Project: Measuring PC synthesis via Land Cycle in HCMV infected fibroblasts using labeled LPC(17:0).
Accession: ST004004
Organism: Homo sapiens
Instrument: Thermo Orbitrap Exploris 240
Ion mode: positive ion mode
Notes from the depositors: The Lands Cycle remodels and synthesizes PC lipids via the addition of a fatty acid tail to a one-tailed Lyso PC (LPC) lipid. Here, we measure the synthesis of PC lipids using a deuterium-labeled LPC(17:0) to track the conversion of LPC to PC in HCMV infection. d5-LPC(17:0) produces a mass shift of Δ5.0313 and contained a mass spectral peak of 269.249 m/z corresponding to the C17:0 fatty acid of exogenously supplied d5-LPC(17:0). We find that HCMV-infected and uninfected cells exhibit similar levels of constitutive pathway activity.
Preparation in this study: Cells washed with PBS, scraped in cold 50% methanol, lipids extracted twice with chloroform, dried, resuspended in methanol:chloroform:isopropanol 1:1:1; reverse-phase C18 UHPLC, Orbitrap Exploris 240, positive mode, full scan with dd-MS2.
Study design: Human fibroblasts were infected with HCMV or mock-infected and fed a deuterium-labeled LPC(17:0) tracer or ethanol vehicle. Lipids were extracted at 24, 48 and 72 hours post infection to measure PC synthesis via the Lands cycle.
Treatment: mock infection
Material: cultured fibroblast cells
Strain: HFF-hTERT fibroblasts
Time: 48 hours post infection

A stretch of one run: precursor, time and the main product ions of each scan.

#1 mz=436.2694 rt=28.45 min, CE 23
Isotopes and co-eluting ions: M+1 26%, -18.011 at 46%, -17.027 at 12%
65.8526 = 80 / 66.0098 = 85 / 77.3665 = 75 / 80.4619 = 82 / 80.5766 = 89 / 95.7362 = 77 / 95.7543 = 81 / 107.7206 = 100 / 125.6571 = 72 / 193.4880 = 83 / 239.4247 = 85

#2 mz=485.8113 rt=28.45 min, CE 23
52.2541 = 90 / 52.8439 = 79 / 54.5048 = 84 / 59.2283 = 100 / 94.6922 = 74 / 102.1772 = 81 / 131.1355 = 76 / 177.7688 = 80 / 188.5952 = 75 / 201.6179 = 78 / 205.5625 = 77 / 215.6215 = 88 / 285.3634 = 76 / 291.5067 = 78

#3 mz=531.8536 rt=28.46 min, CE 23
202.0891 = 100 / 235.9825 = 51 / 242.9495 = 46 / 272.0893 = 46 / 356.3414 = 47

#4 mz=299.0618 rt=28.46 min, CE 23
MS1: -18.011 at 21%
185.9778 = 86 / 221.1714 = 100

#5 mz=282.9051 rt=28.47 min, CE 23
61.9928 = 100 / 102.8790 = 96 / 207.9284 = 91

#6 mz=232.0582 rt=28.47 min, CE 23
53.4608 = 20 / 72.7825 = 23 / 93.6779 = 22 / 196.6849 = 23 / 198.3626 = 24 / 202.0891 = 45 / 232.0587 = 100

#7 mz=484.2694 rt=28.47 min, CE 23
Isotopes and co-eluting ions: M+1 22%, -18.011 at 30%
92.8653 = 89 / 198.8115 = 87 / 372.8672 = 94 / 428.6608 = 99 / 460.9549 = 100

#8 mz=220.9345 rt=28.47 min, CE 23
90.9767 = 100 / 201.0700 = 25

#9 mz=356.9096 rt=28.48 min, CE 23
67.1216 = 84 / 78.9485 = 88 / 85.6551 = 83 / 98.5642 = 84 / 110.4524 = 90 / 146.0211 = 89 / 179.7307 = 85 / 240.6469 = 100 / 262.3653 = 91 / 303.6219 = 95

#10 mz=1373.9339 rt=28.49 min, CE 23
368.8739 = 96 / 462.1187 = 88 / 478.1563 = 89 / 531.1667 = 84 / 659.1636 = 98 / 667.5533 = 95 / 1046.8037 = 100

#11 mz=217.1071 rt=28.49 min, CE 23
84.9597 = 24 / 105.8950 = 19 / 154.1444 = 19 / 166.1890 = 21 / 203.0709 = 20 / 217.1066 = 100

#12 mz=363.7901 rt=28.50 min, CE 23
128.1043 = 92 / 137.8685 = 100 / 140.9973 = 70 / 334.2872 = 90

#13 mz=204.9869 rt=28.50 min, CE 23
53.0161 = 10 / 70.0719 = 10 / 71.0935 = 13 / 88.9782 = 16 / 204.9869 = 100

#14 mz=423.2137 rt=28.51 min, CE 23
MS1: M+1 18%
57.3937 = 14 / 80.5300 = 15 / 209.4760 = 16 / 336.9672 = 16 / 395.7021 = 14 / 423.2150 = 100

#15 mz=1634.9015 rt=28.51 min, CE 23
158.8371 = 67 / 162.4847 = 52 / 199.8458 = 58 / 202.0889 = 100 / 225.4915 = 60 / 265.0129 = 48 / 362.3533 = 49 / 410.1640 = 55 / 586.9394 = 56 / 986.2021 = 64 / 1184.5532 = 51

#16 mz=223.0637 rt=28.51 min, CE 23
77.1037 = 18 / 202.0890 = 39 / 219.9793 = 19 / 223.0639 = 100

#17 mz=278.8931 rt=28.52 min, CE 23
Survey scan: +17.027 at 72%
67.0920 = 89 / 79.9699 = 92 / 80.9880 = 82 / 135.9971 = 84 / 167.0215 = 79 / 231.8835 = 100

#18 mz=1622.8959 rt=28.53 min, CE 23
159.6209 = 96 / 170.7337 = 98 / 286.2218 = 97 / 398.1576 = 92 / 613.4952 = 100 / 823.9596 = 100 / 1586.0957 = 100

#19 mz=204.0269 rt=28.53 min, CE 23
89.1149 = 10 / 95.9836 = 12 / 165.0547 = 11 / 204.0268 = 100

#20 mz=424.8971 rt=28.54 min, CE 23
347.0564 = 100 / 393.8852 = 92 / 393.9365 = 84

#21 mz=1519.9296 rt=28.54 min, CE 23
202.0658 = 100 / 237.4966 = 62 / 252.1158 = 64 / 357.0126 = 62 / 537.3719 = 80 / 549.8327 = 65 / 654.5782 = 71 / 725.2523 = 62 / 864.8832 = 71 / 868.7128 = 83 / 1290.7083 = 70

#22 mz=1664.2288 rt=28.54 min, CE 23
193.1991 = 48 / 202.0659 = 100 / 286.9127 = 42 / 300.9986 = 55 / 305.3688 = 44 / 351.8144 = 42 / 384.9422 = 53 / 407.3432 = 46 / 561.7843 = 54 / 969.4445 = 49 / 1239.1171 = 55

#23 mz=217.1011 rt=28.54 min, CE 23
126.9645 = 38 / 155.0705 = 100 / 202.0891 = 88 / 214.1585 = 40

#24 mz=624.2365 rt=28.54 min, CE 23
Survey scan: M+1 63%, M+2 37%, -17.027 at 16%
106.0990 = 65 / 139.9749 = 73 / 145.9234 = 69 / 202.0658 = 100 / 373.0514 = 77 / 551.0034 = 73

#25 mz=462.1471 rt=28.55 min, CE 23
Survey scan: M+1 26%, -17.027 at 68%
65.7979 = 100 / 135.4296 = 83 / 180.2630 = 100 / 193.5578 = 97 / 226.0981 = 96 / 255.0907 = 100

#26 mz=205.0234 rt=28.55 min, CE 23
78.9056 = 10 / 88.9782 = 15 / 89.9398 = 9 / 205.0235 = 100

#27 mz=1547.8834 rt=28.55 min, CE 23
154.2192 = 87 / 161.9000 = 81 / 171.3223 = 76 / 177.5582 = 79 / 213.9080 = 77 / 246.7144 = 76 / 320.8706 = 75 / 386.3219 = 80 / 388.3721 = 74 / 479.7585 = 81 / 542.5867 = 92 / 1103.9352 = 100 / 1234.8558 = 87 / 1481.4515 = 89

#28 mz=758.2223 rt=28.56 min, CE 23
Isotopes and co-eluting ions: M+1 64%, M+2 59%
80.9479 = 7 / 149.0452 = 8 / 167.0558 = 11 / 221.0849 = 19 / 225.0431 = 8 / 239.0951 = 23 / 281.0511 = 33 / 299.0616 = 100 / 341.0185 = 7 / 355.0695 = 43 / 359.0288 = 36 / 415.0370 = 39 / 429.0884 = 65 / 503.1077 = 66

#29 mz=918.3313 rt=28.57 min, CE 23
190.8427 = 71 / 328.1025 = 75 / 339.8601 = 89 / 436.7684 = 82 / 448.5286 = 80 / 471.5504 = 80 / 531.3658 = 100 / 609.6069 = 81

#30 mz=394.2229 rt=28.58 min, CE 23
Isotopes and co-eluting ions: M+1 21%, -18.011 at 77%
66.9898 = 86 / 87.9121 = 87 / 191.7717 = 100

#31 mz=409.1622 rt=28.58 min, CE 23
79.9771 = 21 / 82.9224 = 21 / 89.0758 = 21 / 144.1448 = 23 / 176.2068 = 24 / 193.8312 = 26 / 254.2006 = 22 / 318.7917 = 29 / 409.1623 = 100

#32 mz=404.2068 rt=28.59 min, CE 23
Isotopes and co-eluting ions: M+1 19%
73.0886 = 63 / 81.0897 = 63 / 129.1367 = 59 / 202.0658 = 100 / 208.1571 = 57 / 211.9348 = 58

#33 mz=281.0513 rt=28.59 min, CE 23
128.9265 = 65 / 191.1119 = 69 / 267.0704 = 100 / 281.0526 = 88

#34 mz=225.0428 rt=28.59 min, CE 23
100.1066 = 34 / 137.8981 = 39 / 155.1372 = 34 / 202.0656 = 62 / 225.0435 = 100

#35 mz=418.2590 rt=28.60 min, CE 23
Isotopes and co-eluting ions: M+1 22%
79.0032 = 91 / 81.1129 = 88 / 266.1927 = 87 / 297.1718 = 90 / 375.2403 = 100

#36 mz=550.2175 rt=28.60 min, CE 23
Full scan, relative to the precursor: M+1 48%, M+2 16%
66.9486 = 60 / 68.8829 = 57 / 132.0609 = 60 / 174.2104 = 79 / 202.0658 = 100 / 404.0013 = 68 / 491.0131 = 60

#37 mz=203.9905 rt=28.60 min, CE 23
110.8529 = 11 / 202.0656 = 17 / 202.0891 = 22 / 203.9905 = 100

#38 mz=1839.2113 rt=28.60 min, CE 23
154.2092 = 94 / 156.0697 = 97 / 177.1446 = 90 / 227.5294 = 99 / 326.5332 = 88 / 336.3805 = 94 / 359.9254 = 97 / 427.6369 = 92 / 461.3613 = 88 / 864.7894 = 96 / 1005.0292 = 92 / 1223.9320 = 100 / 1370.2999 = 97 / 1705.5962 = 100

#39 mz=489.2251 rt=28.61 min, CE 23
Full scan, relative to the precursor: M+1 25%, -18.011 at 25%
80.0968 = 10 / 212.7487 = 10 / 346.9760 = 9 / 489.2241 = 100

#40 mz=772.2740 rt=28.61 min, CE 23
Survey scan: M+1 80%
80.9480 = 100 / 107.9667 = 82 / 114.0415 = 64 / 116.9375 = 62 / 218.8652 = 72 / 295.1039 = 72 / 310.2796 = 65 / 319.0569 = 76 / 369.1244 = 88 / 611.9196 = 66 / 736.8140 = 81

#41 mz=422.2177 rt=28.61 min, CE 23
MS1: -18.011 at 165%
53.7750 = 84 / 58.5079 = 88 / 64.4827 = 84 / 68.7406 = 78 / 177.5983 = 100 / 244.5627 = 87 / 290.0097 = 73 / 292.9769 = 80 / 293.8089 = 91

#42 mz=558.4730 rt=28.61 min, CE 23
88.1144 = 96 / 141.1041 = 97 / 247.2080 = 88 / 523.1636 = 100

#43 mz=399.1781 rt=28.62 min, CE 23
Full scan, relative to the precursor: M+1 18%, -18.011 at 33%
52.9290 = 3 / 207.7702 = 3 / 260.8325 = 3 / 399.1777 = 100

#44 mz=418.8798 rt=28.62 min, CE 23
76.9927 = 53 / 124.8946 = 42 / 130.9274 = 43 / 164.0341 = 54 / 202.0891 = 100 / 341.2891 = 50 / 360.1549 = 50

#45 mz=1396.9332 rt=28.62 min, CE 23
290.6969 = 80 / 295.0839 = 86 / 741.7597 = 85 / 1145.4435 = 100 / 1324.2963 = 89

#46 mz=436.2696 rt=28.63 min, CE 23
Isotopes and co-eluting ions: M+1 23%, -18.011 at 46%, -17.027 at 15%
128.9609 = 52 / 202.0889 = 100 / 266.2206 = 52 / 292.9949 = 56

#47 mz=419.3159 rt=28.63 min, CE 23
77.9564 = 96 / 120.9906 = 74 / 235.2534 = 74 / 239.1047 = 76 / 270.0219 = 78 / 350.8921 = 100 / 358.2957 = 77 / 366.8080 = 81

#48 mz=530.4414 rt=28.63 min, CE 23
70.8818 = 86 / 82.0614 = 80 / 137.8935 = 77 / 185.9884 = 88 / 194.8296 = 80 / 241.9827 = 100 / 349.6660 = 88 / 398.8314 = 88 / 479.1041 = 91

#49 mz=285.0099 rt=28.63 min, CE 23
67.0458 = 76 / 90.9650 = 65 / 133.9283 = 68 / 207.0290 = 100 / 269.0193 = 86 / 280.8033 = 70

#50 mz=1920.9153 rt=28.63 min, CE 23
159.9020 = 85 / 168.3495 = 85 / 240.9838 = 85 / 263.0753 = 85 / 267.5170 = 88 / 383.7707 = 99 / 392.7766 = 95 / 668.0932 = 79 / 1014.8751 = 93 / 1467.2119 = 100 / 1513.8406 = 92

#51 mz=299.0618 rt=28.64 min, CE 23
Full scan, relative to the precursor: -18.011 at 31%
187.7720 = 77 / 236.7444 = 91 / 299.0626 = 100

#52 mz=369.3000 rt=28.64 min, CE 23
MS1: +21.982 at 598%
149.0861 = 27 / 163.7958 = 27 / 170.0531 = 27 / 274.3262 = 28 / 328.1531 = 32 / 349.3001 = 27 / 369.3004 = 100

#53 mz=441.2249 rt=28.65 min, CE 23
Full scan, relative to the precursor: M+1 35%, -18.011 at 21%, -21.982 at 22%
95.9265 = 5 / 203.0850 = 23 / 441.2247 = 100

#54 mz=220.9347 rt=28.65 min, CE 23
57.0758 = 25 / 90.9765 = 100 / 136.9147 = 21

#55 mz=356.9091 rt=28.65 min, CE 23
57.4573 = 73 / 61.3827 = 78 / 79.7630 = 75 / 93.5731 = 78 / 103.5635 = 73 / 121.0079 = 82 / 155.5551 = 78 / 287.0066 = 100

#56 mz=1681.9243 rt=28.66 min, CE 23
152.6585 = 48 / 152.7103 = 51 / 184.3670 = 62 / 202.0889 = 100 / 239.2323 = 53 / 244.9949 = 50 / 258.1733 = 47 / 297.7111 = 50 / 486.5945 = 52 / 495.9361 = 48 / 630.4711 = 60 / 982.2783 = 60 / 1622.9408 = 60

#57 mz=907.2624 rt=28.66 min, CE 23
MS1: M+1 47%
107.9666 = 67 / 202.0659 = 100 / 313.1137 = 74 / 397.9842 = 59 / 664.9778 = 66

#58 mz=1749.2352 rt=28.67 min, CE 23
153.5574 = 81 / 179.9942 = 77 / 185.3716 = 89 / 190.4037 = 76 / 242.5960 = 81 / 332.7820 = 94 / 656.6111 = 89 / 847.8283 = 86 / 1108.7773 = 100 / 1383.4564 = 91

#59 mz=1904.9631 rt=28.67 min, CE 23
151.6794 = 92 / 155.2978 = 80 / 156.2386 = 93 / 161.1608 = 81 / 173.3199 = 78 / 345.8531 = 84 / 401.0600 = 94 / 523.8804 = 100 / 737.7130 = 93

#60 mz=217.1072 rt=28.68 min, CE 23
52.9971 = 22 / 155.0705 = 40 / 171.9528 = 18 / 217.1066 = 100

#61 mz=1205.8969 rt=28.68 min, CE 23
156.8993 = 46 / 202.0891 = 100 / 223.1350 = 49 / 251.7794 = 52 / 317.2435 = 53 / 349.6919 = 52 / 506.5735 = 47 / 543.5481 = 51 / 628.8187 = 56 / 817.6511 = 51 / 1054.5099 = 57

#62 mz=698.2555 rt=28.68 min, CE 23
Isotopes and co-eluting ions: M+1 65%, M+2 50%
80.9477 = 63 / 88.9863 = 32 / 111.9014 = 42 / 220.8065 = 36 / 221.0844 = 62 / 239.0952 = 77 / 249.9397 = 37 / 295.1028 = 100 / 376.2666 = 35 / 455.9409 = 40 / 500.1898 = 44

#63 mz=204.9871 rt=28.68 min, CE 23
88.9781 = 17 / 106.8454 = 10 / 204.9869 = 100

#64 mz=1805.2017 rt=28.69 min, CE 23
294.6093 = 78 / 312.3601 = 74 / 411.3343 = 64 / 446.1889 = 67 / 720.1943 = 74 / 844.6022 = 71 / 849.8539 = 79 / 1218.2454 = 100 / 1557.7075 = 75

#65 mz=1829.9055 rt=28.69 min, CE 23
182.3393 = 73 / 269.2194 = 77 / 306.0555 = 76 / 419.1907 = 84 / 532.1815 = 78 / 614.0886 = 80 / 777.0942 = 93 / 1495.4614 = 100 / 1655.8740 = 86

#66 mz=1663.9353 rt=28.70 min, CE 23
301.2526 = 78 / 449.4954 = 74 / 895.9302 = 100

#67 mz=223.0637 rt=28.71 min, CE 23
58.0867 = 12 / 163.8976 = 12 / 214.8529 = 12 / 223.0636 = 100

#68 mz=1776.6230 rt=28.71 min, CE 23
177.8383 = 84 / 200.1355 = 72 / 316.3773 = 70 / 341.5201 = 80 / 421.0457 = 86 / 537.5526 = 82 / 767.2242 = 82 / 791.7255 = 80 / 1091.9285 = 82 / 1145.2043 = 82 / 1198.1796 = 98 / 1217.3778 = 76 / 1310.3932 = 79 / 1552.6334 = 100

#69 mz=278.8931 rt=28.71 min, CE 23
55.8046 = 51 / 64.7214 = 60 / 76.8919 = 49 / 82.1717 = 61 / 189.4796 = 48 / 190.2522 = 55 / 202.0892 = 100

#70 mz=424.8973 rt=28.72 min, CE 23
63.6423 = 76 / 70.4762 = 79 / 72.2026 = 73 / 77.5392 = 84 / 78.8597 = 79 / 94.8263 = 100 / 127.5763 = 85 / 145.3129 = 83 / 158.7762 = 79 / 209.5704 = 80 / 276.0443 = 82 / 344.3910 = 88

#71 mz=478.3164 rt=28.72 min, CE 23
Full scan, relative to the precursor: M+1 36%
50.9416 = 44 / 202.0890 = 100 / 271.1628 = 47 / 474.7466 = 49

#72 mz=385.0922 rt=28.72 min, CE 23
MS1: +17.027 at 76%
78.0912 = 20 / 158.8752 = 15 / 228.9384 = 17 / 235.2250 = 17 / 251.0753 = 16 / 385.0916 = 100

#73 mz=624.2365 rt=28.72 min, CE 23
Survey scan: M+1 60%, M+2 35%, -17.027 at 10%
133.8206 = 84 / 239.0942 = 100 / 249.8692 = 77 / 296.7767 = 77 / 402.7375 = 74 / 452.5139 = 75 / 494.5049 = 92

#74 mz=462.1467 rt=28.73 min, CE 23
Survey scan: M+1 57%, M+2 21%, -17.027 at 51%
109.8635 = 100 / 146.0105 = 85 / 217.8450 = 97 / 232.9027 = 98 / 308.0485 = 83 / 325.7629 = 86

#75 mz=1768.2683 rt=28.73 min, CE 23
160.0621 = 56 / 176.2396 = 49 / 184.2629 = 43 / 202.0889 = 100 / 369.3587 = 65 / 409.9554 = 46 / 432.3450 = 55 / 698.9838 = 55 / 725.5007 = 59 / 921.6317 = 55 / 985.7363 = 50 / 1093.0953 = 55

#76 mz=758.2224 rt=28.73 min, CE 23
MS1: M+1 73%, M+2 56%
149.0445 = 7 / 202.0889 = 9 / 221.0847 = 20 / 225.0434 = 9 / 239.0953 = 17 / 281.0504 = 28 / 299.0615 = 100 / 299.0816 = 7 / 341.0180 = 9 / 355.0698 = 41 / 359.0283 = 38 / 415.0359 = 39 / 429.0883 = 59 / 503.1070 = 52

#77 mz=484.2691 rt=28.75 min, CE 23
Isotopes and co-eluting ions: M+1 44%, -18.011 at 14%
51.9812 = 67 / 116.1527 = 56 / 172.1477 = 54 / 384.9942 = 59 / 484.2740 = 100

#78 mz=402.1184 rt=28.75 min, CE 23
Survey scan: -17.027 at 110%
131.8537 = 80 / 169.1673 = 81 / 281.9576 = 87 / 287.2269 = 100 / 331.7588 = 79

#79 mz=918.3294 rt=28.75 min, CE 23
177.2270 = 62 / 180.7969 = 60 / 202.0891 = 100 / 213.2240 = 60 / 304.8666 = 63 / 312.7637 = 66 / 317.2158 = 54 / 322.1363 = 62 / 426.4321 = 59 / 498.7314 = 67 / 582.1791 = 62 / 688.4271 = 76

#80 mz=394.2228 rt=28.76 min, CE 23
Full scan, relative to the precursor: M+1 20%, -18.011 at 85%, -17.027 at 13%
96.9505 = 82 / 209.9742 = 84 / 286.1964 = 100 / 308.8758 = 99

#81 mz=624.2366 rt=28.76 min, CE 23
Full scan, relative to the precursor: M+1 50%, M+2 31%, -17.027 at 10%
88.9779 = 100 / 134.1648 = 70 / 156.8888 = 76 / 269.1884 = 87

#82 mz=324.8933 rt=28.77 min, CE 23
54.3482 = 38 / 56.8005 = 42 / 64.9773 = 40 / 68.9419 = 37 / 81.2827 = 46 / 92.1723 = 40 / 113.2214 = 39 / 116.2933 = 37 / 150.6695 = 43 / 202.0658 = 100 / 244.6637 = 40

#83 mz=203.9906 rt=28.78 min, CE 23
88.9779 = 26 / 108.9246 = 20 / 176.1146 = 20 / 203.9909 = 100

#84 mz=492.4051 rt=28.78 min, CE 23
52.9097 = 92 / 128.8404 = 85 / 149.1183 = 90 / 201.2157 = 100 / 281.2245 = 86

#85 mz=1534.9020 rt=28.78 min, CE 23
153.5045 = 78 / 212.8624 = 83 / 237.6018 = 87 / 372.2365 = 100 / 388.1946 = 88 / 428.4589 = 91 / 460.2508 = 84 / 522.4203 = 82 / 564.8260 = 83 / 658.0904 = 89

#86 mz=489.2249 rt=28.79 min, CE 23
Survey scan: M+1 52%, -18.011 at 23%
99.0287 = 9 / 172.1789 = 7 / 312.8157 = 10 / 325.8683 = 9 / 344.0529 = 9 / 489.2250 = 100

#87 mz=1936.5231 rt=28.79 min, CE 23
202.0890 = 100 / 220.0918 = 61 / 250.9688 = 56 / 315.8272 = 69 / 374.0547 = 52 / 510.6773 = 57 / 1291.1338 = 54 / 1835.3958 = 59

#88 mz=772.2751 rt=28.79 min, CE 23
83.0933 = 87 / 98.8903 = 80 / 107.0380 = 79 / 107.9669 = 100 / 322.0228 = 83 / 527.2405 = 89

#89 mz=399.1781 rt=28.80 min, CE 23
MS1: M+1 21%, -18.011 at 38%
55.4651 = 2 / 82.7643 = 2 / 143.9135 = 3 / 161.3945 = 3 / 197.3258 = 2 / 331.5079 = 3 / 341.0282 = 3 / 399.1778 = 100

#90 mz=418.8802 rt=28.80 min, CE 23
126.1049 = 68 / 258.0135 = 79 / 272.9385 = 76 / 282.9052 = 100 / 332.3636 = 82 / 399.4930 = 89

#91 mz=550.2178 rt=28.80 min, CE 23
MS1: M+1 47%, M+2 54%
69.0090 = 51 / 70.0092 = 49 / 72.9235 = 58 / 167.9239 = 57 / 202.0656 = 100 / 523.5928 = 53
